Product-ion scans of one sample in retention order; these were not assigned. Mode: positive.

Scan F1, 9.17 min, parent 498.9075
[
[158.966, 100.00]
[226.954, 36.04]
[464.254, 27.56]
[162.047, 24.02]
[253.022, 23.67]
[90.982, 22.62]
[420.823, 21.20]
[471.201, 20.14]
[337.280, 18.37]
[146.966, 18.02]
[302.887, 18.02]
[283.218, 17.66]
[489.053, 17.66]
[496.543, 17.66]
]

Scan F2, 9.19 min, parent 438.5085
[
[438.507, 100.00]
[184.943, 10.83]
[186.231, 10.22]
[123.045, 10.06]
[240.913, 9.59]
[227.141, 8.67]
[313.212, 7.89]
[172.114, 7.28]
[214.257, 7.28]
[243.291, 7.28]
[422.838, 6.81]
[242.258, 6.50]
[270.313, 6.04]
[146.983, 5.88]
]

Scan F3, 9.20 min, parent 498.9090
[
[158.966, 100.00]
[226.952, 96.24]
[150.066, 30.20]
[254.290, 28.30]
[140.142, 26.88]
[270.877, 25.46]
[429.163, 23.11]
[277.984, 22.17]
[336.937, 20.29]
[414.227, 19.34]
[497.389, 18.40]
[322.862, 17.46]
[340.879, 16.50]
[235.293, 9.91]
]

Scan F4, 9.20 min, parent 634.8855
[
[226.955, 100.00]
[158.966, 26.49]
[438.494, 26.49]
[598.863, 20.56]
[365.322, 19.31]
[367.154, 17.44]
[498.806, 17.14]
[90.976, 16.20]
[459.865, 16.20]
[494.291, 16.20]
[192.919, 15.58]
[390.819, 15.58]
[523.770, 15.58]
[309.168, 15.26]
]

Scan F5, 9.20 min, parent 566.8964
[
[226.952, 100.00]
[158.966, 73.34]
[417.323, 29.69]
[379.171, 24.02]
[478.334, 23.14]
[556.772, 22.71]
[294.936, 21.84]
[380.210, 21.40]
[390.855, 20.52]
[191.074, 20.09]
[241.998, 18.77]
[278.918, 18.77]
[417.213, 18.77]
[430.855, 17.47]
]

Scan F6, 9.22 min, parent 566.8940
[
[226.954, 100.00]
[158.964, 22.17]
[104.109, 13.57]
[227.957, 10.65]
[544.392, 10.65]
[156.947, 10.31]
[309.126, 8.94]
[426.254, 8.42]
[565.323, 8.42]
[432.182, 8.25]
[322.874, 8.07]
[323.860, 8.07]
[450.304, 7.56]
[256.899, 7.39]
]

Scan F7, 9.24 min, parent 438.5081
[
[438.508, 100.00]
[242.289, 5.43]
[270.313, 5.37]
[312.884, 4.15]
[215.258, 3.04]
[214.254, 2.92]
[234.000, 2.86]
[173.014, 2.80]
[361.293, 2.80]
[342.894, 2.75]
[236.972, 2.69]
[334.898, 2.69]
[329.240, 2.57]
[339.228, 2.51]
]

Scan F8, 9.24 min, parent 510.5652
[
[510.569, 100.00]
[507.389, 19.49]
[283.322, 18.77]
[262.898, 18.41]
[492.559, 18.05]
[258.294, 17.69]
[230.924, 16.97]
[254.283, 16.97]
[507.358, 16.60]
[493.557, 15.53]
[506.914, 15.53]
[155.105, 15.16]
[258.269, 15.16]
[418.271, 14.81]
]

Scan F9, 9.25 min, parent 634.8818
[
[226.955, 100.00]
[598.907, 23.60]
[313.173, 21.13]
[150.132, 20.78]
[362.932, 20.78]
[282.320, 20.42]
[158.966, 19.71]
[398.886, 19.02]
[228.956, 18.66]
[471.235, 18.66]
[495.446, 17.60]
[283.292, 16.91]
[135.002, 16.20]
[367.119, 16.20]
]

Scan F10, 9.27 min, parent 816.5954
[
[184.075, 100.00]
[208.002, 41.80]
[759.538, 25.51]
[760.531, 13.71]
[629.550, 11.80]
[758.527, 10.85]
[636.539, 9.91]
[780.551, 9.77]
[814.645, 9.50]
[738.707, 9.09]
[814.543, 8.95]
[406.942, 8.82]
[630.570, 8.55]
[158.968, 8.41]
]

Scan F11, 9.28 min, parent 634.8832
[
[226.955, 100.00]
[158.964, 39.40]
[495.841, 15.52]
[294.944, 14.53]
[548.328, 14.28]
[362.928, 14.04]
[383.840, 14.04]
[116.058, 13.55]
[233.182, 13.55]
[498.188, 13.55]
[487.408, 13.31]
[630.788, 12.81]
[329.240, 12.32]
[390.882, 12.32]
]

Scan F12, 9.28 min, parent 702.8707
[
[226.954, 100.00]
[184.075, 38.79]
[362.936, 36.87]
[339.293, 22.63]
[185.089, 17.24]
[294.940, 17.24]
[413.842, 16.59]
[564.546, 16.59]
[390.862, 13.57]
[340.295, 13.37]
[263.266, 13.15]
[184.099, 12.50]
[135.005, 11.85]
[190.132, 11.64]
]

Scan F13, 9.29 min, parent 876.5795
[
[808.590, 100.00]
[809.607, 68.02]
[441.303, 65.33]
[811.587, 51.32]
[810.583, 47.34]
[810.628, 46.66]
[571.986, 46.00]
[580.830, 43.99]
[308.839, 40.67]
[725.204, 38.67]
[733.529, 36.67]
[315.909, 36.01]
[510.946, 36.01]
[743.274, 36.01]
]

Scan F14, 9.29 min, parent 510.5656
[
[510.563, 100.00]
[492.557, 19.71]
[272.928, 19.15]
[213.120, 18.87]
[247.963, 15.77]
[151.148, 14.93]
[254.293, 14.65]
[142.938, 14.09]
[251.094, 13.24]
[338.872, 13.24]
[162.942, 12.95]
[500.812, 12.95]
[474.273, 12.67]
[286.322, 12.40]
]

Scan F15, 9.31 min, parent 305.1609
[
[212.243, 100.00]
[305.158, 90.43]
[218.944, 49.56]
[213.262, 46.95]
[213.242, 46.09]
[91.054, 40.87]
[262.108, 37.40]
]

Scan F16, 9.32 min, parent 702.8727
[
[226.955, 100.00]
[158.965, 29.49]
[362.935, 28.20]
[184.076, 23.00]
[339.286, 21.69]
[185.075, 13.67]
[365.912, 13.23]
[566.558, 13.23]
[340.303, 12.59]
[135.002, 12.37]
[635.129, 12.37]
[162.060, 12.15]
[339.371, 11.71]
[472.909, 11.28]
]

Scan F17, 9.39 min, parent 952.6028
[
[884.611, 100.00]
[885.619, 47.46]
[886.627, 21.69]
[906.599, 20.52]
[851.058, 12.23]
[336.935, 10.92]
[887.628, 10.05]
[816.607, 9.31]
[890.984, 9.03]
[877.621, 8.88]
[842.713, 8.01]
[846.634, 8.01]
[472.926, 7.86]
[885.847, 7.57]
]

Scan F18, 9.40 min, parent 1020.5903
[
[884.618, 100.00]
[885.613, 41.06]
[886.633, 16.97]
[852.580, 10.89]
[697.545, 10.00]
[864.774, 9.64]
[885.722, 9.11]
[798.522, 8.75]
[883.728, 8.75]
[907.611, 8.75]
[875.114, 8.57]
[540.901, 8.22]
[907.569, 8.22]
[887.622, 8.04]
]

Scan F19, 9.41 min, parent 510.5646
[
[510.565, 100.00]
[258.285, 38.16]
[282.321, 30.15]
[508.334, 29.83]
[142.946, 20.62]
[330.889, 19.38]
[431.389, 16.00]
[224.107, 15.38]
[257.885, 15.38]
[389.879, 15.08]
[380.870, 14.47]
[231.054, 14.15]
[466.813, 14.15]
[286.310, 13.84]
]

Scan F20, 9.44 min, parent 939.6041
[
[939.605, 100.00]
[591.580, 18.70]
[807.693, 14.43]
[200.976, 12.40]
[576.516, 11.38]
[795.611, 11.38]
[490.943, 11.18]
[888.105, 10.57]
[592.810, 9.96]
[810.619, 9.35]
[935.601, 9.35]
[379.935, 9.15]
[506.347, 9.15]
[520.269, 9.15]
]

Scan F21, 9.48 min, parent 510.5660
[
[510.564, 100.00]
[254.297, 18.65]
[129.988, 14.83]
[263.935, 13.49]
[158.963, 11.69]
[371.153, 11.69]
[273.306, 11.24]
[197.977, 11.01]
[200.959, 10.78]
[508.596, 10.78]
[247.096, 10.56]
[296.335, 10.34]
[397.183, 10.34]
[287.323, 9.89]
]

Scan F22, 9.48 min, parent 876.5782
[
[808.587, 100.00]
[809.580, 48.39]
[810.604, 44.80]
[812.609, 43.19]
[706.752, 40.80]
[742.716, 35.21]
[226.959, 31.59]
[806.571, 31.59]
[811.623, 31.20]
[558.934, 29.20]
[200.954, 27.59]
[751.541, 25.61]
[691.785, 25.20]
[108.085, 22.80]
]

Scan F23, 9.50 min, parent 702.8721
[
[226.953, 100.00]
[362.930, 29.22]
[184.075, 24.19]
[700.539, 17.14]
[90.980, 14.32]
[339.292, 12.90]
[363.926, 12.30]
[127.111, 11.29]
[295.949, 11.29]
[313.289, 11.09]
[669.466, 10.69]
[364.259, 10.28]
[158.963, 10.08]
[430.919, 9.88]
]

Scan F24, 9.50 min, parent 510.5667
[
[510.563, 100.00]
[254.296, 13.94]
[240.914, 13.05]
[441.295, 11.72]
[494.556, 11.72]
[400.287, 10.84]
[312.869, 10.40]
[282.326, 10.17]
[492.566, 10.17]
[258.288, 9.52]
[315.233, 9.29]
[301.158, 9.07]
[506.780, 8.85]
[300.899, 8.40]
]

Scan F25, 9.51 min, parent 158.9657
[
[145.076, 100.00]
[105.059, 61.13]
[146.086, 60.21]
]

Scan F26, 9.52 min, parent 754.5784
[
[184.076, 100.00]
[361.269, 83.64]
[363.296, 70.21]
[752.573, 48.07]
[366.909, 33.98]
[709.554, 32.69]
[226.955, 29.17]
[751.527, 25.63]
[364.300, 25.00]
[307.308, 23.40]
[191.149, 23.07]
[697.498, 22.75]
[709.490, 22.12]
[695.488, 21.15]
]

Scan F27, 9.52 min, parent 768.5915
[
[184.075, 100.00]
[226.952, 22.60]
[707.507, 21.08]
[164.013, 16.92]
[185.082, 12.76]
[768.582, 11.91]
[725.511, 11.72]
[625.520, 10.68]
[705.478, 8.79]
[339.305, 7.75]
[563.545, 7.37]
[708.529, 7.09]
[631.576, 6.52]
[294.946, 6.43]
]

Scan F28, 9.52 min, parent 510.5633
[
[510.564, 100.00]
[492.554, 23.07]
[409.437, 20.23]
[480.849, 18.52]
[508.331, 17.94]
[282.318, 17.66]
[283.305, 17.66]
[226.955, 16.81]
[508.273, 15.95]
[268.295, 15.10]
[493.546, 14.82]
[239.020, 14.25]
[286.307, 14.25]
[135.005, 13.67]
]

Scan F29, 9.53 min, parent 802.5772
[
[184.076, 100.00]
[185.081, 31.59]
[759.532, 26.37]
[226.956, 22.19]
[158.966, 20.89]
[104.112, 17.75]
[150.130, 16.97]
[798.549, 16.71]
[281.947, 16.46]
[665.594, 16.46]
[725.509, 16.46]
[802.575, 16.46]
[186.079, 16.19]
[200.959, 15.66]
]

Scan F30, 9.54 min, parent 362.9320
[
[158.967, 100.00]
[226.951, 55.10]
[284.299, 41.70]
[360.310, 32.63]
[300.889, 27.80]
[361.205, 27.80]
[275.171, 26.19]
[257.211, 20.85]
[90.976, 19.78]
[360.427, 17.11]
[361.262, 17.11]
[158.928, 15.51]
[158.056, 12.83]
]

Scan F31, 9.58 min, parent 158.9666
[
[146.084, 100.00]
[142.067, 31.76]
[145.077, 31.76]
[131.064, 24.33]
]

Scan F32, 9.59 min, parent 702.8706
[
[226.955, 100.00]
[362.930, 50.00]
[158.965, 25.00]
[184.076, 20.65]
[430.926, 17.03]
[394.874, 13.95]
[390.855, 12.50]
[150.132, 12.32]
[136.003, 11.41]
[338.283, 11.41]
[329.157, 11.23]
[700.360, 10.51]
[340.305, 10.14]
[701.350, 9.78]
]

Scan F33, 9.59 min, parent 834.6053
[
[834.608, 100.00]
[651.537, 52.34]
[184.078, 48.61]
[652.555, 39.62]
[430.917, 35.60]
[158.966, 33.45]
[775.517, 29.42]
[766.561, 27.86]
[629.546, 27.25]
[776.583, 26.64]
[362.282, 24.77]
[707.523, 22.91]
[653.557, 21.36]
[572.367, 20.43]
]

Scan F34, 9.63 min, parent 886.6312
[
[886.640, 100.00]
[226.957, 47.97]
[818.598, 31.05]
[625.839, 27.03]
[200.954, 26.22]
[158.963, 25.42]
[736.805, 22.18]
[884.633, 22.18]
[664.973, 21.37]
[883.787, 21.37]
[620.870, 20.97]
[270.975, 20.57]
[710.795, 20.57]
[834.718, 20.17]
]

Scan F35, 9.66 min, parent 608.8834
[
[200.953, 100.00]
[226.955, 45.26]
[270.983, 38.28]
[158.965, 33.33]
[135.012, 29.64]
[143.119, 29.64]
[402.839, 27.15]
[282.311, 26.76]
[272.980, 26.34]
[607.323, 26.34]
[294.946, 25.93]
[362.823, 25.51]
[129.995, 24.69]
[201.954, 23.86]
]

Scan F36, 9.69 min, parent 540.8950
[
[200.956, 100.00]
[135.011, 42.19]
[270.985, 26.95]
[140.956, 25.78]
[269.970, 23.44]
[158.967, 23.05]
[478.316, 22.66]
[538.340, 20.70]
[474.334, 19.92]
[384.831, 19.53]
[538.587, 18.75]
[203.146, 17.58]
[377.147, 17.58]
[408.141, 17.58]
]

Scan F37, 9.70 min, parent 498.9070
[
[158.964, 100.00]
[226.956, 73.88]
[310.366, 20.07]
[265.071, 19.42]
[416.319, 19.42]
[479.545, 16.88]
[496.544, 16.88]
[164.149, 15.60]
[496.852, 15.28]
[492.951, 14.65]
[324.867, 14.01]
[348.877, 14.01]
[390.855, 13.38]
[227.036, 13.06]
]

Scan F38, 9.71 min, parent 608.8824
[
[200.954, 100.00]
[135.002, 51.17]
[336.926, 36.91]
[269.134, 29.76]
[226.251, 28.17]
[576.392, 24.60]
[294.939, 24.21]
[136.013, 23.80]
[606.375, 23.80]
[249.174, 23.01]
[163.942, 22.22]
[268.944, 22.22]
[146.983, 20.24]
[260.114, 19.84]
]

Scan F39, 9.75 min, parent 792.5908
[
[184.076, 100.00]
[605.557, 29.03]
[792.595, 17.87]
[146.986, 17.19]
[735.541, 13.75]
[606.565, 11.85]
[734.528, 10.57]
[731.511, 10.39]
[733.517, 9.62]
[790.571, 9.62]
[790.622, 8.50]
[526.328, 8.25]
[265.256, 7.73]
[587.550, 7.30]
]

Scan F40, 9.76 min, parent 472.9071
[
[200.949, 100.00]
[471.294, 62.35]
[132.989, 58.06]
[209.083, 51.61]
[301.216, 51.61]
[377.209, 45.17]
[363.187, 43.02]
[200.035, 39.79]
[471.329, 39.79]
[135.005, 38.72]
[335.229, 37.65]
[398.863, 36.55]
[440.839, 32.25]
[363.661, 29.03]
]

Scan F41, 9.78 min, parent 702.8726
[
[226.954, 100.00]
[430.919, 31.86]
[339.292, 31.69]
[362.933, 30.98]
[340.295, 25.17]
[294.944, 22.53]
[185.078, 14.97]
[363.942, 14.26]
[364.260, 13.90]
[228.951, 11.44]
[337.266, 10.91]
[150.129, 10.74]
[401.901, 10.57]
[402.236, 10.57]
]

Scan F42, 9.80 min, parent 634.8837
[
[226.955, 100.00]
[158.966, 23.28]
[227.956, 14.51]
[565.323, 9.05]
[256.962, 8.91]
[604.912, 8.76]
[129.990, 8.04]
[367.161, 7.76]
[600.422, 7.62]
[364.998, 7.47]
[265.275, 7.33]
[458.850, 7.33]
[274.093, 7.04]
[255.122, 6.90]
]

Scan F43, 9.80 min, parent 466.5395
[
[466.542, 100.00]
[330.241, 10.11]
[242.286, 8.27]
[158.968, 7.48]
[330.155, 7.35]
[451.826, 6.82]
[129.995, 5.38]
[334.210, 5.38]
[377.232, 4.72]
[329.240, 4.59]
[449.367, 4.59]
[431.843, 3.41]
[385.186, 2.76]
[244.886, 2.23]
]

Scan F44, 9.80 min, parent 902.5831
[
[834.612, 100.00]
[767.583, 92.53]
[835.624, 79.39]
[226.953, 59.23]
[837.627, 48.68]
[766.592, 45.17]
[707.512, 32.89]
[267.178, 30.71]
[896.887, 30.71]
[768.582, 29.83]
[835.579, 29.83]
[562.539, 28.08]
[786.594, 27.20]
[795.628, 27.20]
]

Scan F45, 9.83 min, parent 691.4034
[
[691.401, 100.00]
[216.925, 46.97]
[352.902, 42.92]
[420.926, 38.89]
[402.871, 37.89]
[526.881, 37.38]
[158.962, 30.30]
[301.210, 29.81]
[530.785, 29.81]
[466.516, 28.27]
[508.856, 28.27]
[360.949, 27.78]
[310.899, 27.27]
[145.964, 26.76]
]

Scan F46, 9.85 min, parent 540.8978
[
[200.956, 100.00]
[129.987, 63.48]
[226.950, 44.43]
[135.000, 42.33]
[109.103, 34.40]
[179.148, 33.33]
[537.569, 32.81]
[140.142, 30.69]
[256.261, 27.51]
[538.588, 27.51]
[441.241, 26.98]
[331.893, 25.93]
[473.199, 25.93]
[324.943, 25.39]
]

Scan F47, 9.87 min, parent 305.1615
[
[91.053, 100.00]
[212.240, 45.73]
[91.064, 43.41]
[246.118, 41.87]
[292.153, 41.09]
[151.969, 39.53]
[92.061, 31.79]
[132.984, 29.47]
[212.127, 17.83]
]

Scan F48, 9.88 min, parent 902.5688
[
[767.586, 100.00]
[834.612, 88.57]
[766.580, 78.27]
[430.919, 71.19]
[836.629, 53.27]
[226.955, 40.77]
[707.510, 36.40]
[729.283, 35.86]
[498.908, 35.33]
[201.959, 34.23]
[449.266, 32.62]
[840.767, 30.98]
[289.222, 30.44]
[728.783, 30.44]
]

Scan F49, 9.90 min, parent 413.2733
[
[150.130, 100.00]
[172.128, 95.69]
[140.960, 70.96]
[371.169, 62.34]
[299.210, 58.06]
[151.131, 50.53]
[172.951, 48.38]
[261.133, 48.38]
[222.910, 47.28]
[189.019, 46.22]
[300.885, 44.07]
[150.974, 39.79]
[151.915, 36.54]
[345.199, 36.54]
]

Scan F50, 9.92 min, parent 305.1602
[
[305.159, 100.00]
[212.239, 42.29]
[91.058, 36.23]
[237.076, 34.89]
[275.165, 25.51]
[216.870, 16.11]
]

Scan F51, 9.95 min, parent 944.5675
[
[808.593, 100.00]
[810.617, 69.34]
[809.597, 50.39]
[811.581, 35.08]
[608.880, 29.44]
[834.596, 26.61]
[534.887, 25.81]
[777.744, 25.00]
[877.609, 25.00]
[707.546, 24.60]
[367.901, 23.39]
[719.763, 22.99]
[853.725, 22.99]
[749.512, 22.58]
]

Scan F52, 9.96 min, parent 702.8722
[
[226.956, 100.00]
[339.293, 38.89]
[184.077, 26.07]
[362.929, 23.22]
[227.958, 13.54]
[294.944, 11.11]
[158.966, 10.97]
[408.897, 10.40]
[248.252, 10.25]
[330.889, 9.40]
[51.011, 9.12]
[610.938, 9.12]
[267.266, 8.97]
[107.090, 8.83]
]

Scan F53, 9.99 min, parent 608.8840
[
[200.954, 100.00]
[201.962, 21.84]
[218.953, 16.92]
[282.319, 16.27]
[270.987, 15.84]
[135.007, 15.42]
[244.920, 14.56]
[471.430, 14.34]
[283.321, 13.71]
[289.161, 13.71]
[227.957, 12.63]
[245.082, 12.42]
[336.283, 12.42]
[146.982, 11.78]
]

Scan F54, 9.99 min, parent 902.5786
[
[766.586, 100.00]
[834.603, 90.48]
[835.600, 39.43]
[767.570, 36.94]
[430.908, 34.45]
[362.937, 32.79]
[811.254, 29.47]
[723.693, 27.81]
[651.539, 24.90]
[655.859, 24.90]
[431.938, 24.49]
[836.623, 24.49]
[770.761, 24.07]
[791.536, 23.66]
]

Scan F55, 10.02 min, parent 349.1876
[
[349.184, 100.00]
[293.181, 40.28]
[164.943, 29.49]
[262.089, 29.49]
[258.115, 27.34]
]

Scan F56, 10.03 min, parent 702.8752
[
[226.955, 100.00]
[184.078, 64.36]
[362.929, 51.86]
[339.290, 22.97]
[566.895, 22.53]
[158.969, 20.35]
[294.940, 17.72]
[363.938, 17.50]
[364.271, 16.41]
[430.912, 14.88]
[155.004, 14.44]
[295.934, 13.34]
[340.302, 13.34]
[324.885, 13.13]
]

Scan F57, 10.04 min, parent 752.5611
[
[164.011, 100.00]
[226.953, 76.76]
[184.079, 42.11]
[752.565, 34.25]
[709.518, 33.08]
[710.551, 28.74]
[339.305, 28.34]
[557.284, 28.34]
[135.118, 27.95]
[218.111, 27.17]
[244.926, 26.78]
[145.996, 26.37]
[123.047, 25.98]
[199.147, 25.98]
]

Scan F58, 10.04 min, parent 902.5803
[
[766.579, 100.00]
[834.605, 89.01]
[430.919, 57.81]
[362.934, 47.71]
[767.589, 47.71]
[835.599, 47.71]
[707.508, 36.69]
[625.859, 32.10]
[365.211, 31.64]
[582.865, 31.20]
[768.625, 30.27]
[200.952, 28.44]
[543.900, 28.44]
[242.928, 27.98]
]

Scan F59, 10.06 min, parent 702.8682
[
[226.954, 100.00]
[184.076, 76.81]
[158.966, 53.61]
[362.932, 41.65]
[294.947, 26.71]
[430.912, 20.91]
[185.078, 17.75]
[340.302, 17.58]
[339.289, 15.64]
[185.097, 13.35]
[149.141, 11.43]
[342.306, 11.07]
[420.874, 10.89]
[191.072, 10.72]
]

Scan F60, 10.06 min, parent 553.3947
[
[313.181, 100.00]
[216.927, 48.56]
[551.368, 35.40]
[181.085, 27.15]
[311.316, 24.69]
[311.290, 23.05]
[435.274, 23.05]
[270.281, 22.63]
[550.639, 22.63]
[550.455, 21.40]
[551.626, 20.98]
[167.040, 20.58]
[441.245, 20.58]
[226.940, 20.17]
]

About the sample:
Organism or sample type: Homo sapiens
Mass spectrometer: maXis
Clinical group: cystic fibrosis
Material: sputum
Method: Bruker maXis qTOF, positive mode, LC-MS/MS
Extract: ethyl acetate then methanol
Data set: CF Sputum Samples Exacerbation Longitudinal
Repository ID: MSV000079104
